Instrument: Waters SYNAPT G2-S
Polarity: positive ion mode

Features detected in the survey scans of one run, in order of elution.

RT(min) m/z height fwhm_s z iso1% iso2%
23.80 346.341 3.6e2 15 - - -
23.80 333.055 3.3e2 8 - - -
23.80 221.082 2.8e2 22 - - -
23.80 556.432 2.8e2 28 - - -
23.81 287.089 3.9e2 19 - - -
23.81 404.091 3.1e2 50 - - -
23.81 180.967 3.0e2 16 - - -
23.81 615.444 2.8e2 14 - - -
23.83 764.205 2.9e2 83 - - -
23.85 344.109 4.9e2 16 - - -
23.85 542.560 4.3e2 9 - - -
23.85 172.092 3.8e2 80 - - -
23.87 407.185 5.0e2 14 - - -
23.87 691.588 3.3e2 26 - - -
23.87 261.073 3.3e2 36 - - -
23.87 544.166 2.9e2 14 - - -
23.87 503.491 2.8e2 16 - - -
23.88 430.435 3.3e2 14 - - -
23.92 356.066 4.7e2 26 - - -
23.92 329.098 2.9e2 10 - - -
23.95 423.165 3.3e2 9 - - -
23.96 552.626 4.2e2 30 - - -
23.96 302.103 3.7e2 11 - - -
23.96 614.473 2.9e2 37 - - -
23.98 365.153 3.5e2 9 - - -
23.98 305.152 3.1e2 13 - - -
24.00 763.199 5.0e2 10 - - -
24.00 363.305 3.0e2 32 - - -
24.01 333.052 3.7e2 9 - - -
24.03 500.474 5.2e2 52 - - -
24.03 306.302 4.2e2 28 - - -
24.03 224.087 3.9e2 17 - - -
24.03 570.448 2.9e2 39 - - -
24.05 663.442 4.7e2 8 - - -
24.05 430.083 3.4e2 17 - - -
24.08 408.356 3.9e2 28 - - -
24.08 310.164 3.4e2 16 - - -
24.08 544.165 2.8e2 47 - - -
24.10 429.078 4.0e2 5 - - -
24.10 372.089 3.7e2 13 - - -
24.10 504.102 3.5e2 17 - - -
24.10 365.151 3.1e2 15 - - -
24.10 394.242 2.7e2 7 - - -
24.12 332.303 4.0e2 34 - - -
24.12 280.094 2.9e2 34 - - -
24.12 152.068 2.9e2 13 - - -
24.13 440.172 3.7e2 12 - - -
24.13 277.114 3.4e2 11 - - -
24.13 387.094 3.4e2 18 - - -
24.13 389.089 3.2e2 22 - - -
24.15 614.166 4.2e2 10 - - -
24.15 637.296 4.0e2 57 - - -
24.15 417.028 3.6e2 10 - - -
24.15 681.566 2.8e2 10 - - -
24.17 530.527 4.3e2 9 - - -
24.17 374.372 3.6e2 9 - - -
24.17 361.142 3.5e2 7 - - -
24.17 214.250 3.3e2 12 - - -
24.19 530.512 3.7e2 8 - - -
24.19 659.472 2.9e2 26 2 57 -
24.21 837.220 4.9e2 11 1 30 -
24.21 387.122 4.1e2 9 - - -
24.21 418.239 4.0e2 13 - - -
24.21 512.406 3.6e2 8 - - -
24.21 180.101 3.3e2 12 - - -
24.23 266.115 5.2e2 10 - - -
24.23 242.279 3.4e2 16 - - -
24.23 303.061 2.8e2 16 - - -
24.25 172.092 3.7e2 13 - - -
24.25 577.359 2.8e2 17 - - -
24.27 194.077 4.6e2 10 - - -
24.27 336.150 3.5e2 27 - - -
24.28 803.239 4.2e2 28 - - -
24.28 230.136 3.3e2 52 - - -
24.28 419.120 2.9e2 24 - - -
24.28 417.024 2.8e2 8 - - -
24.30 327.378 4.2e2 19 - - -
24.30 389.092 3.8e2 8 - - -
24.30 658.503 3.1e2 13 - - -
24.32 519.130 3.6e2 21 - - -
24.32 221.083 3.1e2 9 - - -
24.33 306.303 3.8e2 20 - - -
24.33 407.180 3.7e2 40 - - -
24.33 357.062 3.7e2 56 - - -
24.35 666.575 3.8e2 16 - - -
24.35 277.100 3.3e2 23 - - -
24.35 725.506 3.2e2 7 - - -
24.35 721.492 3.0e2 13 - - -
24.37 542.556 5.2e2 18 - - -
24.37 725.216 4.4e2 27 - - -
24.37 365.153 4.0e2 10 - - -
24.37 327.375 3.5e2 18 - - -
24.37 403.406 3.1e2 31 - - -
24.37 374.372 3.0e2 19 - - -
24.40 409.177 3.7e2 17 - - -
24.40 387.128 3.5e2 11 - - -
24.40 478.218 2.8e2 33 - - -
24.42 751.219 3.8e2 20 - - -
24.42 418.234 3.0e2 5 - - -
24.42 710.197 2.9e2 25 - - -
24.44 666.578 3.7e2 16 - - -
24.44 404.091 2.8e2 16 - - -
24.45 261.128 3.2e2 21 - - -
24.45 526.424 3.2e2 23 - - -
24.48 294.167 4.5e2 8 - - -
24.50 315.086 5.2e2 6 - - -
24.50 614.165 4.2e2 12 - - -
24.50 430.155 3.7e2 29 - - -
24.50 275.093 3.1e2 8 - - -
24.52 332.350 4.7e2 15 - - -
24.52 408.359 3.5e2 20 - - -
24.52 275.043 2.9e2 13 - - -
24.53 632.107 3.9e2 13 - - -
24.55 393.244 3.9e2 43 - - -
24.55 373.181 3.2e2 19 - - -
24.57 230.139 3.9e2 6 - - -
24.59 417.028 2.9e2 8 - - -
24.59 286.306 2.8e2 43 - - -
24.60 423.161 4.9e2 8 - - -
24.60 519.132 2.7e2 12 - - -
24.62 266.997 4.7e2 20 - - -
24.62 332.933 3.1e2 9 - - -
24.64 416.030 4.9e2 11 - - -
24.64 207.030 3.0e2 32 - - -
24.65 305.044 3.5e2 5 - - -
24.65 172.093 3.2e2 12 - - -
24.65 343.988 2.8e2 13 - - -
24.67 721.493 3.0e2 13 - - -
24.69 351.109 3.4e2 15 - - -
24.71 303.061 3.7e2 29 - - -
24.71 277.101 3.0e2 10 - - -
24.72 664.454 3.0e2 8 - - -
24.75 221.082 3.5e2 15 - - -
24.75 387.127 3.4e2 10 - - -
24.77 803.240 5.0e2 12 1 40 -
24.77 526.427 3.0e2 6 - - -
24.77 266.993 2.9e2 6 - - -
24.80 164.993 2.9e2 10 - - -
24.85 332.298 2.8e2 15 - - -
